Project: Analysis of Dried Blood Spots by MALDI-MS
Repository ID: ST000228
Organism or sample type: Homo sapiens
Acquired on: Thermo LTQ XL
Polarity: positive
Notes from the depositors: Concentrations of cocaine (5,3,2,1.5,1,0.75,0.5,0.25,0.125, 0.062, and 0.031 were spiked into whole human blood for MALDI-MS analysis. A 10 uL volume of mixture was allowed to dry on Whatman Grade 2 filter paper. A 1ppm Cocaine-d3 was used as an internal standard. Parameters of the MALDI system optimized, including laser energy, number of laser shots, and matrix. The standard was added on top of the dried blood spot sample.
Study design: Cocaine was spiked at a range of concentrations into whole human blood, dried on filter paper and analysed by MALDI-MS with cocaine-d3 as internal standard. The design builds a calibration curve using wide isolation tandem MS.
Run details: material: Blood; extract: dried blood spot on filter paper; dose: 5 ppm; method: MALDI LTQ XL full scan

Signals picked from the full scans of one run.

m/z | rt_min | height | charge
147.8 | 0.20 | 5.3e4 | -
329.1 | 0.20 | 5.3e4 | -
185.1 | 0.20 | 5.2e4 | -
353.1 | 0.20 | 5.0e4 | -
241.9 | 0.20 | 4.9e4 | -
268.0 | 0.20 | 4.9e4 | -
339.1 | 0.20 | 4.8e4 | -
326.2 | 0.20 | 4.7e4 | -
214.2 | 0.20 | 4.4e4 | -
253.0 | 0.20 | 4.4e4 | -
186.1 | 0.20 | 4.3e4 | -
219.0 | 0.20 | 4.3e4 | -
345.1 | 0.20 | 4.2e4 | -
338.1 | 0.20 | 4.1e4 | -
351.1 | 0.20 | 4.0e4 | -
343.1 | 0.20 | 4.0e4 | -
341.1 | 0.20 | 4.0e4 | -
323.1 | 0.20 | 4.0e4 | -
363.2 | 0.20 | 4.0e4 | -
355.1 | 0.20 | 3.9e4 | -
172.0 | 0.20 | 3.9e4 | -
347.1 | 0.20 | 3.8e4 | -
180.1 | 0.20 | 3.8e4 | -
262.0 | 0.20 | 3.8e4 | -
220.1 | 0.20 | 3.7e4 | -
276.1 | 0.20 | 3.7e4 | -
175.0 | 0.20 | 3.7e4 | -
267.0 | 0.20 | 3.6e4 | -
361.1 | 0.20 | 3.5e4 | 1
281.0 | 0.20 | 3.5e4 | -
241.1 | 0.20 | 3.4e4 | -
258.1 | 0.20 | 3.4e4 | -
212.2 | 0.20 | 3.4e4 | -
269.1 | 0.20 | 3.4e4 | -
359.1 | 0.20 | 3.4e4 | -
421.1 | 0.20 | 3.3e4 | 1
197.4 | 0.20 | 3.3e4 | -
349.1 | 0.20 | 3.3e4 | -
328.1 | 0.20 | 3.2e4 | -
291.1 | 0.20 | 3.1e4 | -
244.0 | 0.20 | 3.1e4 | -
320.1 | 0.20 | 3.1e4 | -
350.2 | 0.20 | 3.1e4 | -
192.1 | 0.20 | 3.1e4 | -
191.1 | 0.20 | 3.1e4 | -
247.2 | 0.20 | 3.0e4 | -
228.1 | 0.20 | 3.0e4 | -
357.1 | 0.20 | 3.0e4 | -
251.0 | 0.20 | 3.0e4 | -
365.2 | 0.20 | 3.0e4 | -
211.4 | 0.20 | 3.0e4 | -
340.1 | 0.20 | 3.0e4 | -
330.2 | 0.20 | 3.0e4 | -
148.5 | 0.20 | 3.0e4 | -
271.0 | 0.20 | 2.9e4 | -
254.9 | 0.20 | 2.9e4 | -
375.1 | 0.20 | 2.9e4 | -
301.0 | 0.20 | 2.9e4 | -
332.1 | 0.20 | 2.9e4 | -
352.1 | 0.20 | 2.9e4 | -
369.2 | 0.20 | 2.8e4 | -
166.1 | 0.20 | 2.7e4 | -
213.1 | 0.20 | 2.7e4 | -
342.2 | 0.20 | 2.7e4 | -
208.0 | 0.20 | 2.6e4 | -
289.0 | 0.20 | 2.6e4 | -
348.1 | 0.20 | 2.5e4 | -
336.2 | 0.20 | 2.4e4 | -
182.1 | 0.20 | 2.4e4 | -
200.2 | 0.20 | 2.4e4 | -
367.1 | 0.20 | 2.4e4 | -
229.1 | 0.20 | 2.4e4 | -
381.1 | 0.20 | 2.4e4 | -
206.1 | 0.20 | 2.3e4 | -
175.3 | 0.20 | 2.3e4 | -
344.2 | 0.20 | 2.3e4 | -
379.1 | 0.20 | 2.3e4 | -
199.1 | 0.20 | 2.3e4 | -
286.0 | 0.20 | 2.2e4 | -
205.2 | 0.20 | 2.2e4 | -
368.1 | 0.20 | 2.2e4 | -
376.1 | 0.20 | 2.1e4 | -
257.1 | 0.20 | 2.1e4 | -
201.1 | 0.20 | 2.1e4 | -
354.1 | 0.20 | 2.1e4 | -
366.1 | 0.20 | 2.1e4 | -
209.9 | 0.20 | 2.0e4 | -
383.1 | 0.20 | 2.0e4 | -
263.0 | 0.20 | 2.0e4 | -
176.1 | 0.20 | 2.0e4 | -
158.1 | 0.20 | 2.0e4 | -
237.1 | 0.20 | 2.0e4 | -
283.2 | 0.20 | 2.0e4 | -
401.2 | 0.20 | 2.0e4 | -
196.0 | 0.20 | 2.0e4 | -
132.1 | 0.20 | 1.9e4 | -
210.1 | 0.20 | 1.9e4 | -
288.2 | 0.20 | 1.9e4 | -
403.0 | 0.20 | 1.9e4 | -
311.0 | 0.20 | 1.9e4 | -
395.1 | 0.20 | 1.9e4 | -
307.1 | 0.20 | 1.8e4 | -
358.1 | 0.20 | 1.8e4 | -
334.1 | 0.20 | 1.8e4 | -
234.1 | 0.20 | 1.8e4 | -
171.0 | 0.20 | 1.8e4 | -
194.0 | 0.20 | 1.8e4 | -
360.1 | 0.20 | 1.8e4 | -
388.2 | 0.20 | 1.8e4 | -
235.2 | 0.20 | 1.8e4 | -
232.1 | 0.20 | 1.7e4 | -
233.0 | 0.20 | 1.7e4 | -
236.2 | 0.20 | 1.7e4 | -
238.2 | 0.20 | 1.7e4 | -
285.2 | 0.20 | 1.7e4 | -
181.1 | 0.20 | 1.6e4 | -
156.0 | 0.20 | 1.6e4 | -
207.0 | 0.20 | 1.6e4 | -
170.2 | 0.20 | 1.6e4 | -
248.9 | 0.20 | 1.6e4 | -
413.1 | 0.20 | 1.5e4 | -
169.9 | 0.20 | 1.5e4 | -
411.1 | 0.20 | 1.5e4 | -
409.0 | 0.20 | 1.5e4 | -
287.0 | 0.20 | 1.4e4 | -
153.2 | 0.20 | 1.4e4 | -
209.1 | 0.20 | 1.4e4 | -
439.2 | 0.20 | 1.4e4 | -
195.0 | 0.20 | 1.4e4 | -
425.1 | 0.20 | 1.4e4 | -
157.0 | 0.20 | 1.3e4 | -
169.2 | 0.20 | 1.3e4 | -
423.1 | 0.20 | 1.2e4 | -
154.1 | 0.20 | 1.2e4 | -
140.2 | 0.20 | 1.2e4 | -
384.2 | 0.20 | 1.2e4 | -
142.2 | 0.20 | 1.1e4 | -
133.0 | 0.20 | 1.1e4 | -
134.0 | 0.20 | 1.1e4 | -
146.0 | 0.20 | 1.1e4 | -
131.1 | 0.20 | 1.0e4 | -
164.3 | 0.20 | 1.0e4 | -
145.2 | 0.20 | 9.9e3 | -
159.2 | 0.20 | 9.5e3 | -
116.1 | 0.20 | 9.1e3 | -
438.5 | 0.20 | 8.7e3 | -
143.0 | 0.20 | 7.3e3 | -
105.2 | 0.20 | 6.2e3 | -
150.1 | 0.20 | 6.1e3 | -
144.1 | 0.20 | 5.5e3 | -
439.8 | 0.20 | 5.4e3 | -
117.8 | 0.20 | 5.3e3 | -
494.1 | 0.21 | 1.1e4 | -
391.2 | 0.21 | 1.1e4 | -
479.2 | 0.21 | 1.0e4 | -
447.2 | 0.21 | 9.8e3 | -
454.1 | 0.21 | 8.9e3 | -
474.2 | 0.21 | 8.6e3 | -
478.1 | 0.21 | 8.5e3 | -
477.2 | 0.21 | 8.5e3 | -
375.2 | 0.21 | 8.5e3 | -
430.1 | 0.21 | 8.4e3 | -
491.1 | 0.21 | 8.1e3 | -
464.1 | 0.21 | 6.5e3 | -
113.1 | 0.21 | 5.6e3 | -
121.1 | 0.21 | 2.9e3 | -
89.2 | 0.21 | 2.6e2 | -
434.2 | 0.21 | 1.0e4 | -
451.3 | 0.21 | 7.5e3 | -
453.6 | 0.21 | 4.2e3 | -
107.2 | 0.21 | 1.9e3 | -
96.1 | 0.21 | 1.7e3 | -
86.8 | 0.21 | 4.0e-02 | -
89.7 | 0.21 | 1.6e-02 | -
84.2 | 0.22 | 7.2e2 | -
85.0 | 0.22 | 2.3e2 | -
499.1 | 0.23 | 1.9e4 | 1
471.1 | 0.23 | 1.3e4 | -
445.1 | 0.23 | 1.1e4 | -
421.2 | 0.23 | 6.5e3 | -
459.7 | 0.23 | 3.3e3 | -
122.2 | 0.23 | 2.7e3 | -
431.7 | 0.23 | 2.6e3 | -
98.2 | 0.23 | 1.7e3 | -
92.0 | 0.23 | 2.4e2 | -
133.1 | 0.24 | 2.5e3 | -
320.2 | 0.24 | 8.5e3 | -
476.3 | 0.24 | 7.7e3 | -
461.3 | 0.24 | 6.7e3 | -
384.3 | 0.24 | 5.8e3 | -
87.9 | 0.24 | 3.1e2 | -
92.2 | 0.24 | 2.1e2 | -
88.5 | 0.24 | 1.9e-02 | -
128.1 | 0.25 | 1.7e4 | -
405.1 | 0.25 | 1.0e4 | -
452.1 | 0.25 | 9.4e3 | -
436.2 | 0.25 | 7.8e3 | -
474.1 | 0.25 | 7.6e3 | -
489.2 | 0.25 | 7.3e3 | -
456.5 | 0.25 | 6.8e3 | -
